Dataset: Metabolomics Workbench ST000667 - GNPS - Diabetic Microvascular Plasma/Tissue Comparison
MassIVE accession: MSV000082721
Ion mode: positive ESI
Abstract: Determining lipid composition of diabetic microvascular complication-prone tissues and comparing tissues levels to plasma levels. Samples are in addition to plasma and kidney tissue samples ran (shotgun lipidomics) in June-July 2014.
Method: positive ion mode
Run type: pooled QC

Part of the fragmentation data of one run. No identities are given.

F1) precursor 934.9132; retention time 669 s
575.5029:5 576.5046:12 577.5056:14 578.5198:5 603.5325:14 604.5368:44 605.5417:63 606.5491:28 607.5554:25 631.5599:13 632.5654:33 633.5727:83 634.5831:80 635.5875:100 636.5955:15 637.6036:17 659.5945:5 660.5976:16 661.6043:21 663.6268:4 917.8388:8 931.8685:4

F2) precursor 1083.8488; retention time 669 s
116.9689:4 195.0355:67 889.8060:4 925.8036:8 937.8163:29 937.8482:7 963.8235:3 1083.8593:100

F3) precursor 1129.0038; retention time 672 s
547.4700:1 549.4865:3 551.5029:1 573.4852:6 575.5021:23 577.5182:8 599.5022:3 601.5177:9 603.5349:4 829.7246:11 831.7444:6 837.7312:1 855.7418:26 857.7525:6 964.8392:1 1111.9841:7 1129.0077:100

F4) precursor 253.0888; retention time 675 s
59.0631:33 114.9534:3 116.9686:78 134.9776:6 195.0364:100 253.0911:10

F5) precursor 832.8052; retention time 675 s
184.0736:2 533.5245:7 535.5437:55 559.5417:41 559.5706:5 561.5538:7 561.5664:2 575.4982:2 575.5921:2 691.6596:4 745.4677:3 815.8285:7 815.8708:2 832.8106:100

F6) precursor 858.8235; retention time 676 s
97.1037:2 195.0360:8 369.3495:13 370.3549:8 559.5418:42 561.5582:63 563.5828:6 585.5612:5 587.5616:4 587.5906:7 673.5023:5 737.5816:4 738.5732:8 738.6035:2 756.5784:9 793.5396:2 798.5190:3 798.5954:25 841.7721:2 841.7922:2 841.8192:8 858.8258:100

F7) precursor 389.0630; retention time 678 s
116.9687:34 134.9782:5 195.0361:100 371.0545:17 389.0640:9

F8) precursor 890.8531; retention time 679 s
563.5400:3 565.5482:2 575.5067:10 577.5215:3 589.5544:10 591.5679:57 593.5847:57 603.5341:9 605.5363:2 617.5840:33 619.6011:14 803.5508:4 873.8236:11 890.8444:100

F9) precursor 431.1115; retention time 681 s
116.9679:22 134.9763:6 152.9884:4 195.0357:79 237.0830:100 431.1135:7

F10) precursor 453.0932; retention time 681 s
217.0200:52 259.0648:100 392.9242:12 453.0930:17

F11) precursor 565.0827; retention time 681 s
116.9685:5 195.0355:28 268.9421:4 294.9978:3 310.9958:3 329.0072:21 353.0406:3 371.0543:100 504.9174:7 565.0822:4

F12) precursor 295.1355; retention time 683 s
116.9683:51 134.9787:7 195.0359:90 237.0822:100 295.1355:3

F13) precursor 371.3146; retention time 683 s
59.0637:21 104.9902:4 105.0321:4 114.9505:4 116.9687:53 152.9908:9 159.0218:3 184.8592:7 195.0355:100 232.9932:5 252.9564:7 268.9473:12 285.0373:4 286.9509:6 288.9858:11 310.9998:17 329.0037:36

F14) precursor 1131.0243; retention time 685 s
263.2409:1 339.2868:1 549.5080:1 551.4879:1 551.5049:3 573.4871:2 575.4999:14 577.5169:26 577.5661:1 601.5134:11 603.5315:5 605.5375:1 829.7285:2 831.7382:10 839.7412:2 857.7585:24 857.8139:1 859.7570:2 966.8428:6 1113.9630:1 1114.0017:4 1131.0176:100

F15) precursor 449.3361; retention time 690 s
59.0630:100 116.9658:11 173.0777:14 195.0363:36 196.0385:20 197.0434:20 238.9985:42 253.0865:13 254.9790:11 255.0971:18 255.1154:7 255.1544:8 266.9495:7 284.9684:22 306.9872:20 318.9836:22 344.9045:8 388.9171:7 388.9504:7 388.9846:27 389.0277:9 449.3363:93

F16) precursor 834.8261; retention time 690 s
184.0740:6 257.2433:4 265.2472:2 355.0666:3 505.4895:3 535.4650:3 535.5401:51 537.4820:5 561.5540:55 563.5074:6 563.5339:4 563.5743:26 575.5049:5 589.5833:3 591.5923:3 649.5247:3 649.6110:2 655.7874:2 730.8287:2 747.4920:25 817.8187:11 834.8220:100

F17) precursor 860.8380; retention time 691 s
265.2549:2 519.5057:1 533.5244:2 535.5393:1 559.5399:4 561.4915:4 561.5588:31 561.5895:1 563.5753:23 575.5062:3 587.5095:1 587.5756:15 589.5364:1 589.5900:19 601.4836:1 601.5347:1 675.6236:20 843.6101:2 843.8499:1 843.9135:2 858.0306:2 860.8398:100

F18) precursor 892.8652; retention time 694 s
549.4862:3 563.5419:5 575.3750:3 577.5148:16 591.5656:14 593.5842:86 605.5497:4 619.5991:87 621.6180:11 647.6304:6 707.6013:3 827.6577:7 834.5796:4 845.6592:8 857.6964:7 875.7260:4 875.8377:15 892.8598:100

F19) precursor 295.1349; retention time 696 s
116.9681:54 134.9788:6 195.0358:87 237.0828:100 295.1369:3

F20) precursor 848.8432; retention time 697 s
533.5287:4 549.4846:39 549.5588:24 551.5018:27 561.5627:4 575.5000:100 575.5737:23 576.5067:3 577.5151:39 577.5889:20 589.5900:4 603.5346:8 663.6221:6 831.7260:4

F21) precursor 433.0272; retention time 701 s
104.9931:12 186.9954:23 197.0394:5 217.0166:9 221.0132:4 238.9987:100 268.9982:38 433.0321:29

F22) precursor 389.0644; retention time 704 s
116.9683:31 134.9785:4 195.0361:100 371.0537:19 389.0632:8

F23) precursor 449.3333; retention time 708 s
59.0629:100 128.9552:12 173.0777:9 195.0363:63 196.0399:16 197.0408:17 217.0150:11 238.9991:47 253.0874:9 254.0911:18 254.9769:15 255.0906:23 264.9539:9 284.9715:17 284.9895:11 285.0718:11 318.9862:34 321.0049:18 361.0273:20 367.1133:19 388.9493:16 388.9910:30

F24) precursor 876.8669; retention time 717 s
533.5240:4 575.4987:9 576.5017:7 577.5162:100 577.5876:6 578.5175:5 579.5283:9 602.5215:4 603.5315:61 605.5433:3 605.6224:9 691.6488:15 859.7690:4

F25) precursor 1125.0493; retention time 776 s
489.5053:1 563.5343:1 573.4661:1 601.5184:17 603.5345:1 825.7643:17 827.7818:16 827.8464:1 853.8018:1 1004.7740:1 1064.7673:1 1090.0172:1 1108.0162:3 1108.0586:1 1125.0458:100

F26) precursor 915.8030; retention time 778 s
59.0632:6 195.0343:2 195.0433:1 253.0918:2 721.4941:12 855.4767:1 855.5086:1 915.8069:100

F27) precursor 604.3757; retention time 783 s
87.0454:1 121.0650:1 161.0894:2 163.0749:2 177.1267:17 207.1009:18 217.0148:2 219.1362:1 228.9821:1 238.9977:1 263.1637:34 411.0407:2 441.9984:1 475.2311:12 517.9610:2 531.2917:7 587.3519:2 604.3806:100

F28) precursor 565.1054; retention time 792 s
195.0356:26 268.9486:3 310.9956:5 329.0073:15 371.0540:100

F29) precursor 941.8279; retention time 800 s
59.0630:5 747.4982:6 854.5833:1 856.4802:1 856.5190:1 878.5044:4 881.4978:1 881.5481:3 881.5835:9 941.8204:100

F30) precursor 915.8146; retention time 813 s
59.0631:5 195.0341:1 253.0876:2 721.4988:17 721.5638:2 855.5062:1 915.8055:100

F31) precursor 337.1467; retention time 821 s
59.0628:34 104.9924:8 128.9526:14 143.1181:15 172.9817:4 186.9970:9 195.0346:3 201.0458:19 216.9497:10 217.0176:5 250.9490:4 254.9804:16 269.0003:9 276.9515:5 277.0241:3 279.0935:100 337.1443:44

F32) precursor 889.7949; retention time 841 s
59.0635:6 704.6611:10 802.5364:5 829.4888:6 889.7941:100

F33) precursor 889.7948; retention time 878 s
59.0629:6 704.6541:7 802.5272:6 802.5513:2 829.4442:1 889.7922:100

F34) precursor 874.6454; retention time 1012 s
575.5005:6 601.5149:6 689.6406:100 874.6484:60

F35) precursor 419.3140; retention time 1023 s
71.0870:9 85.1035:8 127.1482:8 128.9535:20 149.0236:59 186.9965:11 195.0358:24 239.0014:24 250.9484:7 254.9821:8 268.9980:16 275.1675:8 293.1706:7 298.9487:20 314.9849:52 332.9905:17 336.9801:26 338.9638:14 358.9529:34 359.0167:14 374.9977:9 419.3083:100

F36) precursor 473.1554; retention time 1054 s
116.9680:16 128.9517:4 134.9779:4 195.0365:78 237.0829:100 279.0915:17 304.9471:4 386.9497:8 390.9629:5 412.9607:6 473.1554:14

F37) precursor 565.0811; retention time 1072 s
195.0356:25 268.9498:3 310.9962:5 329.0070:14 353.0431:3 371.0537:100 565.0814:8

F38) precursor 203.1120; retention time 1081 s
82.9991:63 98.9752:4 101.0092:100 102.0115:3 111.0059:6 119.0197:27 128.9566:4 143.0185:17 143.0553:45 161.0303:6 161.0656:29 173.1067:6 203.1116:17

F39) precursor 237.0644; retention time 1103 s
88.9380:5 98.9756:23 114.9530:5 116.9677:100 134.9782:9 152.9898:3 158.9958:10 159.0330:6 195.0352:73

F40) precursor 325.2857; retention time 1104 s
142.9297:2 159.0002:9 162.9809:6 180.1740:10 184.9962:5 195.0388:4 202.9592:2 204.9622:3 208.1701:32 220.9702:20 221.0037:11 223.9897:3 226.1808:18 237.0552:3 256.8985:4 264.9821:5 265.0841:4 274.9742:9 280.9554:4 281.0548:4 308.2566:16 325.2825:100

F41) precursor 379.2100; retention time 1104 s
149.0221:9 172.9425:13 184.9941:11 214.9540:100 232.9653:26 254.9839:6 256.9651:22 257.0049:12 258.9381:14 258.9640:14 259.0078:10 274.9805:12 275.0099:24 276.9485:12 276.9713:6 298.9477:10 316.9563:12 318.9396:10 318.9678:8 318.9950:7 337.0041:14 337.0548:6

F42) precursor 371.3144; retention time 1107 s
59.0631:43 111.0441:3 116.9675:44 129.0546:7 134.9780:5 148.8920:6 195.0359:100 232.9818:15 250.9915:8 252.9533:4 268.9453:11 293.0058:16 310.9948:16 311.0121:11 329.0098:39 353.0495:13 355.0652:4 371.3148:9
